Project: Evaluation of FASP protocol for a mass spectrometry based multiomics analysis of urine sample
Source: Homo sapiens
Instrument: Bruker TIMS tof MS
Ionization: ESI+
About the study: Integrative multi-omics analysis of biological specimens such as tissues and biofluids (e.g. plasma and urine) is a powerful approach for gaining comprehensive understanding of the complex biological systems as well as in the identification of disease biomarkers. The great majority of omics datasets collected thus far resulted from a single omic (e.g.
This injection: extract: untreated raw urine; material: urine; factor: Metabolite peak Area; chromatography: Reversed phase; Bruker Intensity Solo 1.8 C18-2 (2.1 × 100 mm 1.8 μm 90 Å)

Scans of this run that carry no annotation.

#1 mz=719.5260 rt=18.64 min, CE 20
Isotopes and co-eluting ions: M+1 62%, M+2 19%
161.130	13
184.071	18
319.218	9
349.231	19
351.209	30
351.235	9
352.243	9
519.357	8
701.523	10
717.475	8
717.516	22
717.567	25
717.636	13
719.525	100

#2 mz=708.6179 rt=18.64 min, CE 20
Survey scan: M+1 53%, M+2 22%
46.065	100
167.102	4
273.254	4
287.267	4
295.224	6
337.216	5
349.192	4
369.347	10
369.418	5
370.353	8
559.400	4
691.466	4
706.560	6
708.615	11

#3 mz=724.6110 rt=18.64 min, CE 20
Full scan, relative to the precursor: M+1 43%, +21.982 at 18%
46.064	100
47.068	10
62.061	5
147.112	6
259.238	6
295.226	4
339.188	4
357.198	15
359.210	5
369.346	11
661.541	5
722.497	5
722.561	8
724.615	11

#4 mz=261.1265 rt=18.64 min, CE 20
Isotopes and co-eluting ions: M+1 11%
48.991	3
93.904	3
94.983	3
98.952	3
101.082	3
107.072	12
130.990	3
135.077	10
148.898	3
165.875	3
214.987	3
249.810	3
261.126	100

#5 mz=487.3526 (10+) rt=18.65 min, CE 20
46.064	100
60.043	5
154.158	5
158.133	7
176.146	15
375.248	5
424.391	51
425.396	21
426.386	6
442.400	22
442.513	6
487.354	61
489.314	8
489.345	7

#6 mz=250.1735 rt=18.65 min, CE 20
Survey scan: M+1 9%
90.907	100
153.825	100
204.980	100
236.738	100

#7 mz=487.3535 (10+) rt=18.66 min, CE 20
43.054	11
46.064	100
60.043	20
75.024	11
158.134	23
159.139	10
176.144	12
222.216	11
266.284	11
424.389	62
425.394	29
442.404	30
443.405	22
487.352	52

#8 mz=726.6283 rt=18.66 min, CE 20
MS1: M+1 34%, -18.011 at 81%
46.065	100
47.067	7
85.995	10
147.114	5
204.180	5
257.225	8
315.176	6
339.190	5
357.193	8
369.352	5
370.347	12
414.405	6
724.614	20
726.630	5

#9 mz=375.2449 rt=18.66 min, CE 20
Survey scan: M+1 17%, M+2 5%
46.065	3
189.942	1
206.062	1
280.947	1
375.245	100

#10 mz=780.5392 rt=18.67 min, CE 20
60.043	23
114.062	21
146.979	10
184.074	20
239.240	12
369.346	15
575.492	33
576.492	11
577.505	10
597.477	16
598.476	21
599.499	10
600.496	15
780.541	100

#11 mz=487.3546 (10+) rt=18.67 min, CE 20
45.047	9
46.065	100
81.069	7
154.154	6
160.129	13
176.145	16
306.143	8
424.390	59
425.393	22
442.402	23
443.403	12
487.354	51
489.308	8
723.878	9

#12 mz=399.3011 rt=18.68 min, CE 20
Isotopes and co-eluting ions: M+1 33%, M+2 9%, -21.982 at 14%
46.064	47
46.070	11
57.073	10
61.038	7
111.113	10
123.115	6
135.115	7
149.105	9
165.088	5
223.739	3
283.261	6
310.305	9
340.352	7
399.301	100

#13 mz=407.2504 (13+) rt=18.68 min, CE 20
45.033	51
81.017	22
108.037	12
119.083	12
164.106	15
180.093	16
181.084	31
196.110	73
197.110	23
360.317	83
361.325	42
362.328	14
391.219	23
407.251	100

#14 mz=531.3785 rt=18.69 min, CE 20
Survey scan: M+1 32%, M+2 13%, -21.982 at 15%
72.080	13
165.086	10
199.093	14
291.229	13
331.280	12
396.156	8
439.266	10
442.398	6
445.471	11
455.120	7
455.139	11
456.122	7
457.131	9
531.377	100

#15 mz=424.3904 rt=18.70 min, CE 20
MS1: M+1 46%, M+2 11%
69.012	2
80.010	2
122.850	2
123.985	2
150.984	2
152.910	2
153.157	2
158.133	9
159.135	16
195.121	13
221.109	21
251.816	2
350.375	4
424.391	100

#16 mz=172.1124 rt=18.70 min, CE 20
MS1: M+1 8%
83.042	100
121.921	100
129.906	100
140.884	100
148.193	100
164.052	100

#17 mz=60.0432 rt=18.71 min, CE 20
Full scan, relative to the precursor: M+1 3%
40.601	100
45.032	100
47.322	100
48.438	100
48.907	100
54.457	100

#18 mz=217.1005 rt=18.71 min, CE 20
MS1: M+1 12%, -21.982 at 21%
57.985	100
93.100	100
181.165	100
215.079	100

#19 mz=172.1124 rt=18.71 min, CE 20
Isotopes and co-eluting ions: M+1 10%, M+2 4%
43.018	69
50.129	14
55.593	14
56.634	14
68.709	14
84.413	14
85.027	100
90.147	14
107.199	14
108.775	14
120.192	14
129.845	14
152.413	14

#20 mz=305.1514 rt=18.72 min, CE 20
44.048	28
46.045	32
58.064	70
59.524	13
91.063	30
212.234	62
232.355	6
246.180	37
305.154	100

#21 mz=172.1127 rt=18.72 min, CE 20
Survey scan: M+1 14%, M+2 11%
43.053	100
45.472	41
47.695	45
50.800	41
50.881	41
65.684	41
66.811	41
69.333	41
71.642	41
74.683	41
75.864	41
79.465	41
84.277	41
96.683	41

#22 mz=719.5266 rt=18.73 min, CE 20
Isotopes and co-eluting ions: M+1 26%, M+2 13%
86.093	13
109.097	17
130.062	23
176.149	15
184.068	17
349.197	26
351.207	30
450.294	13
703.526	14
713.625	16
717.513	30
717.534	33
717.572	37
719.531	100

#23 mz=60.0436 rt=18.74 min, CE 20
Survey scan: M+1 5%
41.810	100
43.982	100
49.562	100
52.889	100

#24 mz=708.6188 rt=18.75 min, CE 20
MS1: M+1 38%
46.064	100
47.068	7
95.082	7
119.083	5
135.113	5
162.135	5
175.143	8
187.145	6
215.176	5
259.200	5
295.222	9
369.344	24
370.346	6
371.354	7

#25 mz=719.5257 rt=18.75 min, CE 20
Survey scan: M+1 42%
60.080	18
223.061	14
333.199	15
349.193	20
349.225	25
350.205	25
351.212	21
369.345	15
551.264	18
717.468	14
717.529	38
717.573	32
717.600	13
719.526	100

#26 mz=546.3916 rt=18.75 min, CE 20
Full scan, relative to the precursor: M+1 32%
46.064	100
60.044	5
62.049	7
64.075	8
102.088	8
105.031	8
151.023	5
290.168	3
291.226	3
331.225	6
349.174	3

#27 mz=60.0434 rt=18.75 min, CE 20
40.776	100
49.986	100

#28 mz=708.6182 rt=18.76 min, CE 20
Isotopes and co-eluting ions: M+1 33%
46.064	100
123.115	6
150.136	4
282.273	5
295.221	25
341.208	7
369.348	19
370.347	25
465.386	4
607.484	7
663.556	5
706.561	7
706.969	5
708.613	4

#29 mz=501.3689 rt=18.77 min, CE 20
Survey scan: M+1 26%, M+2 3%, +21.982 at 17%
45.034	13
60.055	14
60.078	9
61.038	18
89.057	18
110.094	10
154.104	15
154.191	2
165.084	16
179.030	2
185.001	2
257.823	2
335.250	5
501.367	100

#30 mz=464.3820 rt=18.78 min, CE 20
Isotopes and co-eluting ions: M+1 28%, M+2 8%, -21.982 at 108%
43.054	1
45.032	1
46.065	2
57.071	1
111.039	1
114.064	1
116.051	1
123.038	1
174.961	1
204.081	2
215.086	1
338.160	1
464.382	100

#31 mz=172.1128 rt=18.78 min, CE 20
45.044	100
46.053	100
61.886	100
80.892	100
147.058	100
158.052	100

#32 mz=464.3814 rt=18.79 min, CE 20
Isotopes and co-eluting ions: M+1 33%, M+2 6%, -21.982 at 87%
57.068	2
59.989	2
172.116	1
199.091	1
215.089	1
281.026	1
392.212	1
406.321	2
407.263	1
464.382	100

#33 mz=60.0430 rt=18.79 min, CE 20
47.973	100
50.574	100

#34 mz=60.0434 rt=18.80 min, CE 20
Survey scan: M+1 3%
58.523	100

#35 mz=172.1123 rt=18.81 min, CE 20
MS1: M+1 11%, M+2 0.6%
40.042	100
64.011	100
106.008	100

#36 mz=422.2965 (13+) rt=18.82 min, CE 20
40.961	25
46.064	33
47.068	36
72.080	42
95.084	31
168.170	24
178.980	16
222.214	21
261.022	30
383.064	46
422.291	27
424.386	100
425.887	17
426.672	7

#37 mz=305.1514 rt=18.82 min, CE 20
43.703	6
46.358	6
58.064	31
58.956	6
64.970	6
77.303	6
81.745	6
88.717	6
130.021	6
148.833	6
155.067	6
197.115	16
212.237	37
305.151	100

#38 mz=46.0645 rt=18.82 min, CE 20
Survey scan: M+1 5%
42.358	100
44.318	100

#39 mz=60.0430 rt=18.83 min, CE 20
40.776	100
41.152	100
41.558	100
42.528	100
51.790	100
51.875	100
57.763	100

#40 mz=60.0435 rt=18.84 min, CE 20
69.624	100
79.754	100
82.430	100
92.031	100
100.221	100
126.721	100
128.698	100
133.714	100
144.625	100
149.017	100
152.118	100
155.116	100
160.564	100
162.053	100

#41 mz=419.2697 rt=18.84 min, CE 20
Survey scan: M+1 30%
46.065	8
49.950	1
81.890	1
116.052	6
148.117	2
153.001	7
156.098	1
173.116	3
174.110	5
198.909	1
199.092	4
239.087	5
357.056	4
419.270	100

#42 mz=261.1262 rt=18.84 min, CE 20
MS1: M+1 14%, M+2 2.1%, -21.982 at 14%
170.163	8
188.011	8
190.159	32
195.001	8
205.070	8
223.908	8
261.128	100

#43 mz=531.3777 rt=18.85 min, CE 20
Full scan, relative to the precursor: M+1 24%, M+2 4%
51.927	5
157.156	5
187.131	14
204.086	13
207.107	5
257.102	5
264.743	5
267.013	12
349.177	20
382.304	20
433.141	12
457.126	15
529.424	18
531.378	100

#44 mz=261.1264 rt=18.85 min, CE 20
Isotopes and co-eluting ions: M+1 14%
46.064	15
56.935	3
63.039	3
113.015	3
217.001	3
238.109	3
261.128	100

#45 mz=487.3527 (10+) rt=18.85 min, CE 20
46.065	85
57.069	12
60.043	26
68.050	12
127.146	12
158.133	24
176.144	13
424.389	84
425.395	23
426.372	11
442.398	42
443.400	17
487.353	100
489.297	11

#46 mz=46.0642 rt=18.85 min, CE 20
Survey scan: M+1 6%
42.169	100

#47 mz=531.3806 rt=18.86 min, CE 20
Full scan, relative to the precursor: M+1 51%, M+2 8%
80.951	2
85.100	13
94.003	2
127.010	2
134.037	2
139.055	2
194.921	5
291.231	7
398.255	6
417.501	5
455.113	8
497.327	7
529.279	6
531.378	100

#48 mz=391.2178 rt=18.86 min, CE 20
45.033	42
46.065	65
57.068	58
58.764	8
59.048	19
60.433	8
63.048	45
63.236	8
68.678	8
72.437	8
149.022	100
156.403	8
172.112	33
391.221	31

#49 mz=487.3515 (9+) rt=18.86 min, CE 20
41.038	10
46.065	84
60.045	7
112.112	7
138.126	8
182.186	9
375.253	9
424.391	71
425.392	32
426.385	7
442.399	27
443.403	8
444.389	8
487.352	100

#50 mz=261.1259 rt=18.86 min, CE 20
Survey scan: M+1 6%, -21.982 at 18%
44.967	100
72.887	100
102.987	100
172.087	100
181.987	100

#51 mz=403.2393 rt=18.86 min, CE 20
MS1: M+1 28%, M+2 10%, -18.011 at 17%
40.961	17
46.942	2
53.020	2
70.094	2
83.021	2
89.062	11
90.049	2
116.990	12
158.017	2
202.204	2
231.187	2
305.152	12
360.315	24
403.238	100

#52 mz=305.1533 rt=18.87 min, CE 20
58.064	100
86.026	5
91.053	25
96.575	5
112.326	5
118.496	5
138.056	5
149.262	5
164.890	5
212.241	14
213.236	21
305.154	79

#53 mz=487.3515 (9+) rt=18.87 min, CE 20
43.054	13
44.056	9
46.064	100
74.041	8
158.133	26
176.143	9
339.205	8
370.183	8
424.390	68
425.390	13
426.391	15
442.401	44
443.405	7
487.352	88

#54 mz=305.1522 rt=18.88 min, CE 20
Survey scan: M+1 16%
42.032	27
65.036	7
117.012	6
126.857	6
179.877	6
204.908	6
212.235	59
214.245	26
268.217	6
278.164	6
298.690	6
305.154	100

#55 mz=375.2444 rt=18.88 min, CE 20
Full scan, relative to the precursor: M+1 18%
45.035	4
47.037	1
69.014	1
132.007	1
167.045	1
195.119	2
211.896	1
228.770	1
249.046	1
249.105	3
249.269	1
254.076	1
283.143	1
375.245	100

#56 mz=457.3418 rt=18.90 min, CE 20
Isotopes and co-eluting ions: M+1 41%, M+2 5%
43.066	13
58.964	3
59.071	15
62.059	16
74.094	13
82.882	3
115.023	3
141.124	15
286.107	11
345.212	10
375.077	12
413.298	10
442.328	6
457.344	100

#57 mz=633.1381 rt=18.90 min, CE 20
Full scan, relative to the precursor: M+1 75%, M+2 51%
46.063	14
223.082	12
266.280	16
359.056	12
369.388	10
373.092	17
419.315	12
587.465	8
631.337	9
631.426	17
631.443	18
631.472	18
631.526	6
633.140	100

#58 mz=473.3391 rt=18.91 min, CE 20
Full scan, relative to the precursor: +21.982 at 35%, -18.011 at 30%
46.064	27
47.072	22
89.046	6
93.081	6
101.906	6
106.073	6
115.131	6
129.148	6
163.037	30
173.115	17
316.181	34
415.135	24
470.043	14
473.339	100

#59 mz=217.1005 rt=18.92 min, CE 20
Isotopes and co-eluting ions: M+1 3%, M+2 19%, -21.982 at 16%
41.649	100
47.564	100
64.333	100
65.227	100
65.875	100
79.630	100
87.161	100
100.199	100
122.947	100
147.990	100
160.420	100
204.670	100

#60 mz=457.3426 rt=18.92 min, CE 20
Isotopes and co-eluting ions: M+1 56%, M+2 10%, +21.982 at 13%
58.064	15
93.067	16
143.040	11
152.141	3
165.086	9
184.100	3
275.110	14
294.273	3
329.774	3
410.065	3
440.382	10
457.343	100

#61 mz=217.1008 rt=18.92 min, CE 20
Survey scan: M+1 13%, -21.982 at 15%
42.038	100
101.868	100
122.937	100
164.152	100
206.784	100

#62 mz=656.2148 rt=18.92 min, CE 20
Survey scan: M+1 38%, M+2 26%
46.065	100
66.907	2
114.116	2
223.152	2
241.963	7
281.046	9
300.349	2
309.212	2
355.069	8
372.099	7
402.002	5
543.461	4
654.530	4
654.633	6

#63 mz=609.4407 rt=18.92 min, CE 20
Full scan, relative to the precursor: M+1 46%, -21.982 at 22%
61.977	9
90.022	9
96.052	9
117.870	9
170.115	38
195.814	9
213.179	9
260.870	9
263.813	9
273.328	9
341.202	45
371.106	23
607.381	51
609.444	100

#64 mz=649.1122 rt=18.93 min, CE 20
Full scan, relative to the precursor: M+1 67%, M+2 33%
140.067	16
189.157	14
207.109	18
264.264	17
309.275	15
361.305	15
442.403	20
539.208	20
564.326	20
604.452	11
613.446	12
647.519	13
647.547	14
649.114	100

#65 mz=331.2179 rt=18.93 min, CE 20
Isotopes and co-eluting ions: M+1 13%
41.038	51
88.019	28
89.941	8
211.126	8
241.267	27
264.240	8
306.092	20
312.865	8
320.884	8
326.840	8
327.935	8
331.217	100

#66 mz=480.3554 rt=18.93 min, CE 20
45.033	100
46.064	39
46.104	8
49.350	8
50.917	8
58.322	8
133.082	84
149.524	8
184.988	8
196.690	8
206.039	36
262.232	26
283.169	27
480.359	18

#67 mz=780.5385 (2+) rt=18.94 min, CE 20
60.043	26
146.980	40
184.070	8
467.249	12
575.491	9
577.507	12
597.478	16
599.487	11
721.473	10
722.467	9
723.478	12
780.541	100
782.556	82
783.551	16

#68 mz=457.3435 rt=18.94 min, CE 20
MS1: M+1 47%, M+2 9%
73.916	2
85.101	10
87.105	2
134.005	2
156.135	6
176.064	8
184.107	6
205.116	9
209.118	8
315.180	6
321.209	5
345.208	5
443.287	4
457.345	100

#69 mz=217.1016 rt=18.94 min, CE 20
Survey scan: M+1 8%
56.951	14
120.079	100
173.149	14
178.014	14
213.266	14

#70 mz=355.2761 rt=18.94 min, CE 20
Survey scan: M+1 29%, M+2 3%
46.012	15
58.062	23
58.990	8
62.969	4
64.980	4
101.016	4
111.064	20
125.034	4
146.023	4
183.072	23
200.070	27
211.988	4
265.009	4
355.275	100

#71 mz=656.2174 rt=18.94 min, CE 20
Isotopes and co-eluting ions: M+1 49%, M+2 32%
45.031	4
46.064	100
123.119	2
288.189	3
355.067	4
357.065	7
371.098	3
431.075	2
599.557	2
654.695	3

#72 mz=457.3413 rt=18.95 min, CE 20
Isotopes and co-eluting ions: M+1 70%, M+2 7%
46.063	15
75.031	2
79.886	2
85.099	8
112.047	2
132.110	2
148.109	2
158.131	2
227.126	10
291.242	8
363.288	6
399.148	7
443.323	6
457.343	100

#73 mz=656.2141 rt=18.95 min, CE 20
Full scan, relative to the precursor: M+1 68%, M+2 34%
45.978	7
46.065	100
195.112	5
223.061	5
266.998	4
283.259	3
355.061	7
356.071	3
357.062	3
441.344	3
543.359	3
656.220	3

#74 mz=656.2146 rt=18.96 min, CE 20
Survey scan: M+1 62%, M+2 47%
46.064	100
47.068	5
73.044	3
147.064	3
269.973	3
327.198	3
355.068	3
356.065	3
373.174	3
654.420	3

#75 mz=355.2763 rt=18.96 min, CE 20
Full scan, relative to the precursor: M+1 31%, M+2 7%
58.063	15
63.915	2
102.007	2
102.087	10
140.128	2
177.088	8
177.938	6
219.858	2
225.185	2
229.001	2
262.009	2
266.716	2
309.212	6
355.277	100

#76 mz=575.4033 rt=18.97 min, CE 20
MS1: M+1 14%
55.915	2
77.923	2
116.878	2
128.926	2
136.047	23
189.868	2
235.899	2
294.020	2
464.382	22
491.044	2
573.364	8
573.447	6
573.691	7
575.403	100

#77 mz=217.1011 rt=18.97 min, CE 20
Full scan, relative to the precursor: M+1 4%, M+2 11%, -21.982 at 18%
58.646	100
58.915	100
70.231	100
72.130	100
73.213	100
88.433	100
175.519	100
203.027	100

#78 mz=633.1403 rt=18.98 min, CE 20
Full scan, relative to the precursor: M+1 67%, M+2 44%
45.016	5
81.067	4
133.082	3
189.160	4
211.128	4
250.059	3
283.041	7
284.053	3
285.036	3
357.058	3
373.089	3
417.254	3
522.327	4
633.140	100

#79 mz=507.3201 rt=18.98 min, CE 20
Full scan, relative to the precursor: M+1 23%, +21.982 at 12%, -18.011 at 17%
46.067	18
59.031	4
70.914	4
100.045	4
110.099	4
171.062	15
215.086	18
225.034	4
228.822	4
229.770	4
232.168	4
381.076	22
421.218	14
507.319	100

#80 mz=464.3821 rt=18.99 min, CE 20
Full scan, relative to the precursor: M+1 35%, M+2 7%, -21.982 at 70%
46.065	2
156.076	1
171.136	2
199.088	1
319.144	1
412.897	1
419.234	1
464.382	100

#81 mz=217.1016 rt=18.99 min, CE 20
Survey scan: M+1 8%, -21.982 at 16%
67.095	28
88.123	28
90.037	28
217.105	100

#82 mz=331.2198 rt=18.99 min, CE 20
58.064	95
72.083	51
79.945	8
96.134	8
215.054	38
240.263	48
254.733	8
263.160	8
331.223	100

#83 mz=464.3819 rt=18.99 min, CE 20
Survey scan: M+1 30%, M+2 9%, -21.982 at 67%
307.170	1
388.126	1
464.382	100

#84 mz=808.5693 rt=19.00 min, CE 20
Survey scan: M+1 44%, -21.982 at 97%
146.979	75
181.045	27
184.070	76
231.201	35
465.228	57
599.494	24
603.528	23
626.505	31
627.526	53
649.498	23
653.602	31
783.558	23
806.557	100
808.571	94

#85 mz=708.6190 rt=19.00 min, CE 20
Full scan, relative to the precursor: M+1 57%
46.065	100
135.112	28
147.114	23
149.130	21
161.134	25
193.193	23
215.178	20
273.250	25
295.221	37
341.316	25
369.348	45
370.354	35
706.562	32
708.622	54

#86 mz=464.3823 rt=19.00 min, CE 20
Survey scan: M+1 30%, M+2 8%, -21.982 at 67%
45.033	1
46.064	2
135.040	1
171.062	1
253.125	1
337.153	1
377.183	1
403.367	1
406.352	1
422.928	1
464.382	100

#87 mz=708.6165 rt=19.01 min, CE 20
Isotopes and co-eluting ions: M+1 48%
46.064	100
161.130	9
175.146	9
280.117	7
295.221	13
343.223	7
369.348	20
370.350	6
518.581	7
560.405	11
565.294	6
578.362	7
663.556	8
708.617	7

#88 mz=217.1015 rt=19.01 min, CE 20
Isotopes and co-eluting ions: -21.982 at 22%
51.963	16
70.063	100
112.047	16
156.806	16
200.954	16
204.840	16

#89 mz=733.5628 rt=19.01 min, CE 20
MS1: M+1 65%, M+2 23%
133.099	8
184.070	38
227.123	7
233.187	8
347.177	12
363.207	12
365.224	37
366.231	10
453.307	13
587.457	7
712.795	20
731.528	3
731.559	5
733.562	100

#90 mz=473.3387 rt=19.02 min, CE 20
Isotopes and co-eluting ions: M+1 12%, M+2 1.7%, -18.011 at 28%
57.069	100
58.072	28
90.956	7
116.050	28
120.962	7
122.001	7
135.825	7
167.106	21
207.100	24
270.019	33
316.185	25
358.976	18
413.127	51
473.339	91

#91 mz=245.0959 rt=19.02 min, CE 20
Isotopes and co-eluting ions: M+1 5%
133.830	100
172.934	100
223.063	100
